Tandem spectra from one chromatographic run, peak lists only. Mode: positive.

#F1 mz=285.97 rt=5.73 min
M/Z:
55.84; 56.83; 57.83; 60.79; 69.74; 70.73; 71.72; 72.73; 73.72; 84.62; 86.62; 110.39; 116.34; 129.28; 130.25; 143.20; 147.17; 153.16; 173.01
Int.:
11; 7; 6; 4; 6; 93; 4; 100; 5; 22; 48; 11; 53; 6; 8; 17; 4; 3; 5

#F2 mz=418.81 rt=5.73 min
M/Z:
56.83; 70.73; 74.69; 84.58; 84.62; 85.58; 86.62; 102.44; 103.43; 114.34; 129.24; 129.28; 130.22; 136.19; 148.11; 152.08; 155.09; 194.90; 240.82; 242.84; 246.87; 258.84
Int.:
7; 5; 3; 100; 7; 4; 5; 89; 4; 4; 2; 3; 23; 5; 25; 2; 4; 3; 12; 2; 3; 7

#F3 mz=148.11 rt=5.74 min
M/Z:
67.74; 69.73; 79.58; 84.59; 84.62; 89.48; 91.47; 103.35; 117.25; 121.27; 135.13; 148.16
Int.:
11; 10; 26; 7; 100; 11; 8; 5; 7; 12; 10; 6

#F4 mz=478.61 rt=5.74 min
M/Z:
72.73; 74.69; 84.58; 86.62; 102.44; 118.34; 140.17; 157.13; 168.00; 182.98; 184.95; 184.99; 202.91; 203.91; 212.86; 228.87; 229.87; 230.85; 231.85; 246.87; 258.84; 360.29
Int.:
14; 25; 28; 17; 30; 17; 15; 24; 9; 22; 9; 7; 99; 7; 8; 92; 10; 100; 9; 21; 7; 9

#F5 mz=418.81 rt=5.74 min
M/Z:
56.83; 70.73; 72.73; 84.58; 84.62; 85.58; 86.62; 88.54; 102.44; 114.34; 130.22; 131.21; 136.19; 136.20; 145.16; 148.11; 149.11; 155.09; 199.95; 240.83; 242.84; 258.84
Int.:
6; 4; 9; 75; 5; 4; 12; 2; 100; 5; 15; 2; 7; 3; 2; 36; 3; 5; 2; 7; 4; 4

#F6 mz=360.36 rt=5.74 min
M/Z:
55.84; 69.74; 70.73; 72.73; 73.72; 74.69; 84.58; 84.62; 86.62; 87.61; 102.44; 110.39; 129.28; 130.22; 148.11; 185.03; 186.03; 199.00; 212.94; 246.87; 247.87; 260.89
Int.:
3; 12; 8; 53; 3; 4; 6; 12; 100; 4; 2; 4; 3; 3; 11; 45; 5; 2; 6; 12; 2; 4

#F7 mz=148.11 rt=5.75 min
M/Z:
56.83; 65.74; 70.69; 77.61; 83.60; 84.62; 85.59; 85.61; 86.54; 89.49; 95.49; 103.40; 117.32; 130.17; 130.18; 130.23; 130.25
Int.:
5; 5; 5; 4; 8; 100; 4; 7; 6; 4; 6; 8; 6; 5; 6; 13; 18

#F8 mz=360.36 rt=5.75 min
M/Z:
55.84; 69.74; 70.73; 72.73; 73.72; 74.69; 84.58; 84.62; 86.62; 87.61; 102.44; 110.39; 129.28; 130.22; 148.11; 185.03; 186.03; 212.94; 246.87
Int.:
2; 7; 8; 32; 3; 4; 8; 4; 100; 5; 3; 3; 4; 3; 12; 46; 5; 9; 11

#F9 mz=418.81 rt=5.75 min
M/Z:
56.83; 70.73; 72.73; 74.69; 84.58; 84.62; 85.58; 86.62; 97.45; 102.44; 103.43; 110.39; 114.34; 129.28; 130.22; 142.14; 148.11; 173.01; 206.94; 214.91; 240.83; 258.84
Int.:
4; 10; 7; 4; 93; 11; 4; 14; 3; 100; 5; 5; 6; 5; 20; 3; 48; 4; 3; 3; 8; 10

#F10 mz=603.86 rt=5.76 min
M/Z:
72.73; 84.58; 84.62; 87.57; 129.28; 130.27; 136.17; 148.11; 184.92; 213.90; 221.89; 239.88; 244.82; 261.85; 321.11; 339.21; 361.33; 437.08; 454.32; 557.95; 586.48; 603.86
Int.:
16; 6; 30; 3; 50; 4; 7; 4; 3; 8; 4; 16; 9; 21; 5; 15; 4; 4; 5; 3; 7; 100

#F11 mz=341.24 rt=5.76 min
M/Z:
70.69; 70.73; 71.72; 72.73; 84.58; 84.62; 86.62; 98.48; 110.39; 120.31; 126.25; 129.28; 130.25; 134.21; 136.20; 141.20; 147.17; 152.13; 156.08; 225.91; 243.91; 341.24
Int.:
7; 100; 14; 12; 24; 33; 19; 9; 9; 5; 7; 8; 5; 6; 9; 5; 7; 4; 3; 8; 15; 10

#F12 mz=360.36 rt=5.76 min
M/Z:
55.84; 69.74; 70.73; 72.73; 73.72; 84.58; 84.62; 86.62; 87.61; 102.44; 110.39; 148.11; 185.03; 186.03; 212.94; 246.87
Int.:
6; 12; 4; 43; 2; 5; 3; 100; 4; 2; 3; 12; 46; 5; 9; 9

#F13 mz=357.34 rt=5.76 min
M/Z:
56.83; 70.73; 71.72; 72.73; 84.58; 84.62; 86.62; 102.44; 129.28; 130.22; 141.19; 147.13; 148.13; 173.04; 183.02; 210.89; 210.93; 226.86; 239.88; 243.87; 244.87; 357.34
Int.:
4; 100; 3; 7; 25; 22; 17; 3; 20; 10; 3; 34; 3; 3; 8; 3; 5; 6; 8; 94; 8; 5

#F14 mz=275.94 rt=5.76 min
M/Z:
69.74; 70.73; 72.73; 74.69; 84.58; 84.62; 85.57; 86.62; 91.53; 93.51; 103.43; 110.39; 112.38; 120.32; 129.28; 156.08; 173.04; 174.99; 230.90; 258.89; 259.90; 275.94
Int.:
21; 25; 47; 32; 16; 100; 15; 75; 100; 15; 23; 45; 26; 56; 41; 60; 25; 41; 16; 67; 15; 21

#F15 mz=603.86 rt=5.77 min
M/Z:
72.73; 84.58; 84.62; 111.40; 129.28; 136.17; 139.16; 139.19; 213.89; 221.89; 239.88; 243.84; 244.82; 261.85; 262.86; 321.11; 339.22; 361.33; 437.09; 454.32; 586.48; 603.86
Int.:
18; 8; 40; 4; 66; 7; 4; 5; 10; 7; 30; 3; 10; 31; 4; 7; 13; 5; 3; 7; 8; 100

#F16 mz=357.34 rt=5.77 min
M/Z:
70.73; 71.72; 72.73; 84.58; 84.62; 86.62; 98.48; 101.46; 129.28; 130.22; 147.13; 148.13; 183.02; 184.02; 210.89; 210.93; 226.86; 239.88; 243.87; 244.87; 357.34
Int.:
94; 4; 3; 9; 16; 19; 3; 3; 19; 7; 32; 2; 16; 2; 2; 9; 10; 4; 100; 11; 3

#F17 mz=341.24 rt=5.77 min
M/Z:
70.73; 72.73; 83.61; 84.58; 84.62; 85.61; 86.62; 98.48; 110.39; 129.28; 130.25; 136.20; 137.20; 147.17; 155.09; 158.07; 186.93; 225.91; 229.86; 243.91; 244.93; 341.24
Int.:
100; 7; 4; 18; 19; 4; 7; 6; 7; 6; 8; 13; 6; 7; 3; 4; 4; 7; 3; 21; 3; 8

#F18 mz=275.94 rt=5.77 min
M/Z:
55.84; 56.83; 69.74; 70.73; 72.72; 74.69; 84.62; 86.62; 91.53; 103.43; 110.39; 112.38; 120.32; 129.28; 130.23; 156.08; 173.04; 174.99; 230.90; 258.89; 259.89; 275.94
Int.:
12; 15; 16; 20; 37; 30; 100; 64; 98; 16; 50; 18; 64; 40; 13; 49; 20; 54; 27; 89; 14; 15

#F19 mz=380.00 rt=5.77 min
M/Z:
56.83; 60.79; 69.74; 70.73; 74.69; 84.58; 84.62; 86.62; 87.57; 87.61; 95.50; 102.44; 110.39; 129.28; 156.08; 157.13; 158.13; 167.03; 194.90; 215.91; 275.92; 281.89
Int.:
10; 9; 10; 95; 5; 14; 56; 100; 10; 7; 6; 7; 13; 39; 6; 45; 7; 5; 10; 11; 6; 5

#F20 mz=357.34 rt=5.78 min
M/Z:
70.73; 71.72; 72.73; 84.58; 84.62; 86.62; 98.48; 101.46; 129.28; 130.22; 147.13; 183.02; 210.93; 226.86; 239.88; 243.87; 244.87; 357.34
Int.:
66; 3; 3; 5; 4; 18; 3; 3; 16; 7; 33; 14; 8; 5; 3; 100; 13; 2

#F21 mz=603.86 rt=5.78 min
M/Z:
72.73; 84.58; 84.62; 85.61; 129.28; 130.22; 130.27; 136.17; 139.19; 157.06; 184.92; 213.89; 221.88; 239.88; 244.82; 261.85; 321.11; 339.21; 454.32; 455.32; 586.48; 603.86
Int.:
27; 8; 52; 4; 100; 4; 6; 13; 8; 4; 6; 6; 6; 15; 5; 15; 8; 9; 7; 4; 8; 60

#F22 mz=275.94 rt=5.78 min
M/Z:
56.83; 70.73; 72.73; 74.69; 84.58; 84.62; 85.57; 86.62; 91.53; 103.43; 110.39; 112.38; 120.32; 128.29; 129.28; 130.23; 156.08; 173.04; 174.99; 230.90; 258.89; 275.94
Int.:
28; 15; 41; 27; 20; 100; 19; 89; 77; 18; 48; 16; 61; 17; 35; 13; 47; 26; 48; 31; 87; 12

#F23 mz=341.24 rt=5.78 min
M/Z:
55.85; 60.79; 70.73; 72.73; 84.58; 84.62; 86.62; 88.55; 102.44; 110.39; 129.28; 130.25; 147.17; 151.12; 159.06; 170.02; 194.94; 217.84; 217.92; 225.91; 243.91; 300.46
Int.:
5; 10; 100; 16; 23; 60; 10; 9; 11; 13; 12; 10; 17; 5; 8; 5; 7; 5; 6; 10; 25; 5

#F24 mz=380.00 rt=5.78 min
M/Z:
55.84; 56.83; 69.74; 70.73; 72.73; 84.58; 84.62; 86.62; 87.57; 87.61; 95.50; 110.39; 129.28; 130.27; 157.09; 157.13; 158.13; 184.96; 184.99; 194.90; 197.94; 215.90
Int.:
4; 6; 6; 60; 8; 10; 41; 100; 9; 5; 7; 17; 26; 5; 7; 39; 5; 5; 5; 6; 6; 8

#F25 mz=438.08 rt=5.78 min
M/Z:
70.73; 71.72; 84.58; 86.62; 91.53; 102.44; 110.39; 119.30; 136.20; 137.20; 202.91; 203.91; 206.91; 207.91; 234.85
Int.:
73; 5; 3; 3; 7; 2; 8; 7; 59; 4; 100; 10; 19; 3; 4

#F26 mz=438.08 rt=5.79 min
M/Z:
70.73; 84.58; 86.62; 91.53; 102.44; 110.39; 119.30; 136.20; 137.20; 202.91; 203.91; 206.90; 207.90; 234.85
Int.:
46; 2; 3; 3; 2; 3; 4; 29; 2; 100; 10; 21; 2; 3

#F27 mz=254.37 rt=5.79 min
M/Z:
55.84; 56.83; 67.74; 70.73; 72.73; 77.64; 83.61; 84.58; 84.62; 86.62; 96.48; 110.39; 111.39; 120.32; 128.23; 129.28; 146.12; 154.08; 155.09; 163.05; 166.04; 194.94
Int.:
12; 16; 11; 100; 40; 14; 20; 34; 91; 25; 10; 49; 11; 39; 11; 29; 9; 12; 12; 6; 6; 8

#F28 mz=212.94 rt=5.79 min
M/Z:
57.74; 70.69; 70.73; 72.73; 83.61; 84.60; 84.62; 86.62; 98.46; 103.43; 110.39; 112.39; 121.31; 127.22; 155.02; 156.08; 169.01; 170.01; 171.01; 177.00; 197.86; 212.88
Int.:
11; 11; 8; 25; 9; 12; 21; 41; 11; 12; 100; 10; 8; 12; 14; 13; 21; 40; 14; 9; 18; 50

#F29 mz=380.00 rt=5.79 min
M/Z:
56.83; 69.74; 70.69; 70.73; 71.72; 72.72; 74.69; 84.58; 84.62; 85.61; 86.62; 87.57; 87.61; 110.39; 129.28; 156.08; 157.09; 157.13; 184.95; 184.99; 194.90; 215.91
Int.:
7; 12; 7; 79; 5; 14; 8; 21; 52; 7; 100; 9; 6; 29; 35; 14; 6; 43; 5; 5; 5; 7

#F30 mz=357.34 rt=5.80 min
M/Z:
70.73; 71.72; 84.58; 84.62; 86.62; 126.25; 129.28; 130.22; 147.13; 183.02; 210.93; 226.86; 239.88; 243.87; 244.87; 357.34
Int.:
46; 2; 5; 3; 12; 2; 6; 7; 28; 14; 9; 6; 2; 100; 11; 3

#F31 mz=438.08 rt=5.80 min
M/Z:
70.73; 84.58; 91.53; 102.44; 110.39; 119.30; 136.20; 137.20; 202.91; 203.91; 206.90
Int.:
68; 3; 8; 3; 3; 7; 50; 2; 100; 10; 27

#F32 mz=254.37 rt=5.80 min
M/Z:
55.84; 56.83; 60.79; 67.74; 69.74; 70.73; 72.73; 77.64; 84.58; 84.62; 86.62; 102.44; 110.39; 115.33; 120.32; 129.28; 151.12; 154.08; 155.08; 158.05; 194.94; 199.88
Int.:
28; 27; 25; 12; 15; 100; 25; 12; 71; 74; 35; 13; 92; 12; 31; 47; 14; 10; 18; 12; 13; 13

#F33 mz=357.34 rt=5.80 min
M/Z:
70.73; 84.58; 84.62; 86.62; 101.46; 129.28; 130.22; 147.13; 183.02; 210.93; 226.86; 243.87; 244.87
Int.:
54; 5; 2; 15; 2; 5; 8; 28; 14; 10; 7; 100; 12

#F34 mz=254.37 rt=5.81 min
M/Z:
55.84; 56.83; 69.73; 69.74; 70.73; 72.73; 77.64; 83.61; 84.58; 84.62; 86.62; 91.53; 98.48; 110.39; 111.38; 120.32; 136.17; 151.12; 154.08; 165.09; 167.06; 194.94
Int.:
14; 19; 11; 10; 100; 19; 12; 17; 41; 77; 29; 12; 15; 75; 12; 15; 11; 8; 7; 9; 8; 7

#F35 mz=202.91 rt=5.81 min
M/Z:
63.75; 65.74; 70.73; 76.64; 82.58; 82.61; 83.61; 86.62; 91.53; 92.52; 93.50; 110.39; 125.24; 142.13; 145.11; 155.07; 156.07; 157.04; 157.12; 184.93; 202.89; 202.92
Int.:
10; 15; 17; 10; 22; 11; 10; 10; 10; 11; 13; 27; 13; 16; 14; 12; 10; 12; 10; 100; 18; 16

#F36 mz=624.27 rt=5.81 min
M/Z:
74.69; 84.58; 86.62; 102.44; 130.22; 140.17; 142.21; 148.11; 187.00; 196.95; 212.86; 214.91; 230.85; 240.82; 258.84; 276.87; 326.11; 344.22; 388.51; 406.69; 509.04; 624.27
Int.:
29; 96; 100; 74; 24; 13; 10; 54; 22; 49; 11; 40; 25; 21; 60; 22; 26; 12; 10; 9; 10; 11

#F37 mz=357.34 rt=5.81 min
M/Z:
70.73; 84.58; 86.62; 129.28; 130.22; 147.13; 183.02; 210.93; 226.86; 243.87; 244.87; 357.34
Int.:
55; 6; 13; 3; 9; 33; 16; 12; 7; 100; 13; 4

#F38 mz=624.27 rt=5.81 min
M/Z:
74.69; 84.58; 86.62; 102.44; 142.21; 148.11; 187.00; 196.95; 202.90; 212.87; 214.91; 230.85; 240.83; 258.84; 276.87; 326.11; 344.22; 388.51; 406.69; 474.56; 509.04; 624.27
Int.:
24; 77; 100; 56; 12; 46; 31; 46; 12; 12; 26; 19; 25; 50; 18; 19; 14; 11; 14; 10; 12; 10

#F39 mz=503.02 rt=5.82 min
M/Z:
70.69; 70.73; 84.58; 86.62; 87.57; 110.34; 150.09; 157.13; 167.02; 184.99; 194.90; 202.91; 203.91; 211.88; 212.87; 240.82; 255.87; 282.88; 298.97; 299.00; 299.95; 317.05
Int.:
7; 79; 7; 99; 20; 7; 7; 45; 6; 37; 6; 100; 10; 10; 8; 5; 7; 13; 6; 25; 15; 15

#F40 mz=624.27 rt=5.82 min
M/Z:
74.69; 84.58; 86.62; 102.44; 130.22; 140.17; 148.11; 187.00; 196.95; 212.87; 214.91; 230.85; 240.82; 258.84; 276.88; 326.11; 360.29; 388.51; 406.69; 474.56; 509.04; 624.27
Int.:
19; 53; 87; 84; 11; 15; 100; 39; 67; 14; 62; 28; 29; 89; 34; 34; 12; 12; 14; 19; 17; 20

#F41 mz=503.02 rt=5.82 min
M/Z:
70.73; 81.60; 86.62; 87.57; 87.61; 110.34; 125.28; 157.13; 158.13; 183.98; 184.99; 202.91; 203.91; 211.88; 212.87; 240.82; 282.88; 298.97; 299.00; 299.95; 317.04; 442.12
Int.:
72; 5; 73; 26; 5; 5; 5; 42; 8; 6; 36; 100; 10; 7; 6; 8; 11; 7; 18; 9; 21; 9

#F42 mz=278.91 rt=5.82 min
M/Z:
65.74; 70.73; 71.72; 84.58; 84.62; 86.62; 91.53; 92.53; 107.39; 114.34; 116.34; 117.34; 119.30; 120.32; 136.20; 137.20; 199.88
Int.:
3; 39; 3; 3; 4; 2; 55; 3; 4; 3; 69; 3; 13; 3; 100; 5; 3

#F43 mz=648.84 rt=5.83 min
M/Z:
56.83; 70.73; 84.58; 84.62; 127.28; 129.28; 130.25; 138.17; 139.19; 147.13; 147.17; 155.09; 225.91; 243.87; 243.91; 330.07; 357.34; 401.64; 555.92; 583.46; 584.48; 648.84
Int.:
31; 63; 8; 19; 9; 10; 10; 4; 5; 8; 8; 15; 7; 4; 27; 11; 16; 6; 4; 35; 12; 100

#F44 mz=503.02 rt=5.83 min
M/Z:
70.73; 86.62; 87.57; 157.13; 158.13; 167.02; 183.98; 184.99; 185.99; 202.91; 203.91; 211.88; 212.86; 227.89; 240.83; 255.88; 282.88; 298.96; 299.00; 299.95; 317.05; 442.12
Int.:
18; 19; 14; 29; 3; 2; 3; 32; 3; 100; 7; 7; 3; 3; 3; 2; 5; 3; 13; 6; 12; 2

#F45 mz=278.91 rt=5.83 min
M/Z:
70.73; 91.53; 107.39; 114.34; 116.34; 118.32; 119.30; 120.32; 136.20; 137.20; 147.10
Int.:
37; 46; 7; 2; 75; 3; 11; 2; 100; 10; 2

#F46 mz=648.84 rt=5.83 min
M/Z:
56.83; 70.73; 71.72; 74.69; 84.58; 84.62; 127.28; 129.28; 130.22; 130.25; 147.13; 147.17; 155.09; 225.91; 243.91; 315.09; 330.07; 357.34; 555.92; 583.46; 584.48; 648.84
Int.:
50; 68; 6; 7; 7; 10; 6; 10; 5; 10; 4; 7; 16; 7; 45; 6; 12; 8; 5; 34; 13; 100

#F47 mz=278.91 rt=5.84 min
M/Z:
70.73; 91.53; 114.34; 116.34; 117.34; 119.30; 136.20; 137.20
Int.:
17; 22; 4; 84; 4; 6; 100; 8

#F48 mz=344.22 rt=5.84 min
M/Z:
70.73; 71.72; 72.73; 84.58; 84.62; 102.44; 182.98; 198.92; 226.86; 228.87; 229.87; 246.87
Int.:
100; 4; 3; 4; 2; 2; 4; 17; 8; 10; 2; 2

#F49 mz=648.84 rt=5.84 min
M/Z:
56.83; 70.73; 74.69; 84.58; 84.62; 86.62; 127.28; 129.28; 130.25; 147.13; 147.17; 155.09; 200.93; 225.91; 243.91; 244.91; 330.07; 357.34; 401.64; 583.46; 584.48; 648.84
Int.:
30; 56; 5; 4; 10; 5; 8; 6; 7; 4; 12; 10; 4; 4; 36; 6; 10; 7; 4; 34; 11; 100

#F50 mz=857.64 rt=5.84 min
M/Z:
70.73; 84.58; 101.46; 102.44; 120.32; 121.32; 130.22; 147.13; 153.08; 165.06; 171.00; 185.95; 235.85; 275.90; 475.53; 606.86; 607.89; 707.17; 738.07; 756.59; 757.63; 857.65
Int.:
12; 41; 14; 16; 100; 6; 20; 8; 21; 7; 10; 10; 6; 8; 18; 13; 8; 13; 9; 31; 9; 28

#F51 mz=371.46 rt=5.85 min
M/Z:
56.83; 69.74; 70.73; 84.58; 84.62; 85.58; 85.61; 86.62; 102.44; 102.48; 110.39; 111.40; 129.24; 129.28; 130.25; 147.17; 148.16; 167.06; 196.95; 197.95; 259.95; 371.46
Int.:
7; 16; 27; 87; 100; 5; 5; 89; 8; 7; 17; 5; 15; 51; 68; 83; 5; 6; 52; 15; 5; 46

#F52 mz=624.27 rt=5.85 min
M/Z:
74.69; 84.58; 86.62; 102.44; 130.22; 148.11; 187.00; 196.95; 202.91; 212.86; 214.91; 230.85; 240.82; 258.84; 276.87; 326.11; 344.22; 360.29; 388.51; 406.69; 474.56; 624.27
Int.:
16; 62; 100; 71; 18; 93; 43; 63; 10; 16; 69; 35; 38; 94; 38; 40; 13; 13; 11; 14; 12; 23

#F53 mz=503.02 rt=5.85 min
M/Z:
69.74; 70.69; 70.73; 81.60; 86.62; 87.57; 87.61; 125.28; 150.09; 157.13; 167.02; 184.99; 202.91; 203.91; 211.88; 212.86; 240.83; 282.88; 298.96; 299.00; 299.95; 317.04
Int.:
4; 3; 55; 5; 64; 21; 4; 3; 3; 40; 4; 37; 100; 7; 7; 4; 5; 8; 4; 11; 8; 14

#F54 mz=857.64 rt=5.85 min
M/Z:
84.58; 101.46; 102.44; 120.32; 121.32; 130.22; 147.13; 153.09; 165.05; 180.94; 185.95; 198.89; 275.90; 475.54; 475.55; 606.86; 707.17; 708.20; 756.59; 757.63; 758.65; 857.64
Int.:
53; 18; 12; 100; 15; 19; 8; 19; 7; 9; 12; 10; 11; 14; 15; 12; 15; 7; 39; 13; 6; 19

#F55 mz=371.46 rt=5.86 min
M/Z:
56.83; 69.74; 70.73; 72.73; 83.61; 84.58; 84.62; 85.61; 86.62; 102.44; 129.24; 129.28; 130.25; 131.25; 147.17; 155.09; 173.01; 196.95; 197.95; 224.88; 269.94; 371.46
Int.:
6; 24; 17; 11; 6; 100; 82; 8; 77; 8; 11; 42; 84; 8; 87; 7; 11; 81; 12; 8; 7; 56

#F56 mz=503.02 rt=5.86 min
M/Z:
70.73; 86.62; 87.57; 157.13; 158.13; 167.03; 183.97; 184.99; 185.99; 202.91; 203.91; 211.88; 212.86; 227.89; 240.83; 255.87; 282.88; 298.96; 299.00; 299.95; 317.04; 318.05
Int.:
21; 23; 14; 26; 2; 3; 2; 31; 3; 100; 7; 6; 3; 2; 3; 3; 4; 5; 14; 8; 15; 2

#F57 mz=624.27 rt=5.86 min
M/Z:
74.69; 84.58; 86.62; 102.44; 130.22; 140.17; 148.11; 167.03; 168.00; 187.00; 196.95; 202.91; 212.86; 214.91; 230.85; 240.83; 258.84; 276.87; 326.11; 388.51; 474.56; 624.27
Int.:
21; 73; 100; 66; 20; 12; 59; 10; 9; 33; 51; 11; 13; 38; 22; 25; 56; 22; 24; 9; 10; 11

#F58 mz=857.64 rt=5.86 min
M/Z:
84.58; 101.47; 102.44; 120.32; 121.32; 130.22; 131.21; 147.13; 153.09; 171.00; 180.94; 185.95; 257.86; 275.90; 328.06; 475.54; 575.16; 606.86; 707.17; 756.59; 757.63; 857.64
Int.:
42; 5; 12; 100; 10; 15; 5; 6; 17; 5; 8; 6; 6; 8; 7; 14; 5; 13; 10; 24; 13; 21

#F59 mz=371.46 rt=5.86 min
M/Z:
55.84; 56.83; 69.74; 70.73; 72.72; 83.61; 84.58; 84.62; 85.62; 86.62; 98.48; 110.39; 129.24; 129.28; 130.25; 147.17; 148.17; 169.07; 196.95; 197.95; 259.94; 371.46
Int.:
9; 6; 9; 24; 9; 5; 100; 88; 6; 69; 6; 11; 8; 44; 49; 98; 10; 6; 48; 9; 13; 42

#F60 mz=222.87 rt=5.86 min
M/Z:
70.73; 72.72; 77.64; 79.64; 84.62; 86.62; 91.53; 103.43; 104.43; 105.41; 107.39; 120.32; 121.32; 131.21; 149.10; 166.03
Int.:
6; 2; 5; 3; 7; 7; 4; 31; 4; 2; 2; 100; 6; 3; 3; 24

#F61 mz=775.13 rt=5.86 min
M/Z:
84.58; 101.46; 102.44; 120.32; 121.32; 126.25; 130.22; 147.13; 165.06; 185.95; 216.85; 240.82; 257.85; 260.87; 275.89; 275.90; 346.18; 363.34; 475.55; 493.81; 625.27; 775.14
Int.:
21; 4; 11; 100; 6; 8; 11; 11; 12; 8; 4; 3; 5; 4; 8; 12; 7; 5; 4; 7; 4; 8

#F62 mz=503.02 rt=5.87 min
M/Z:
70.73; 86.62; 87.57; 157.13; 158.13; 167.02; 183.97; 184.99; 185.99; 202.91; 203.91; 211.88; 227.89; 240.83; 253.89; 255.87; 282.88; 298.96; 299.00; 299.95; 300.01; 317.04
Int.:
20; 26; 15; 31; 2; 3; 3; 40; 3; 100; 10; 6; 3; 5; 2; 3; 5; 2; 15; 7; 2; 16

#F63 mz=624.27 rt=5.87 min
M/Z:
74.69; 84.58; 86.62; 102.44; 130.22; 140.17; 148.11; 187.00; 196.95; 202.91; 212.86; 214.91; 230.85; 240.82; 258.84; 276.87; 326.11; 344.22; 388.50; 406.69; 509.03; 624.27
Int.:
26; 79; 100; 72; 18; 11; 60; 25; 44; 12; 13; 37; 20; 19; 59; 19; 25; 13; 9; 13; 10; 13

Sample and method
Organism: Pseudomonas aeruginosa
MS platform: timsTOF Pro
Study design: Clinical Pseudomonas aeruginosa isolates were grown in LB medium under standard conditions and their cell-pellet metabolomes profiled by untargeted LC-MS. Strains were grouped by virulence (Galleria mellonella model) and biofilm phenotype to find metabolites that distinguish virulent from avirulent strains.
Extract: methanol
Material: bacterial cell pellet
Time: grown to OD600 about 2
Method: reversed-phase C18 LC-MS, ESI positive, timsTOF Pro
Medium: LB medium
Strain: isolate MHH16050
Project: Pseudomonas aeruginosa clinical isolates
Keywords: Pseudomonas aeruginosa
Repository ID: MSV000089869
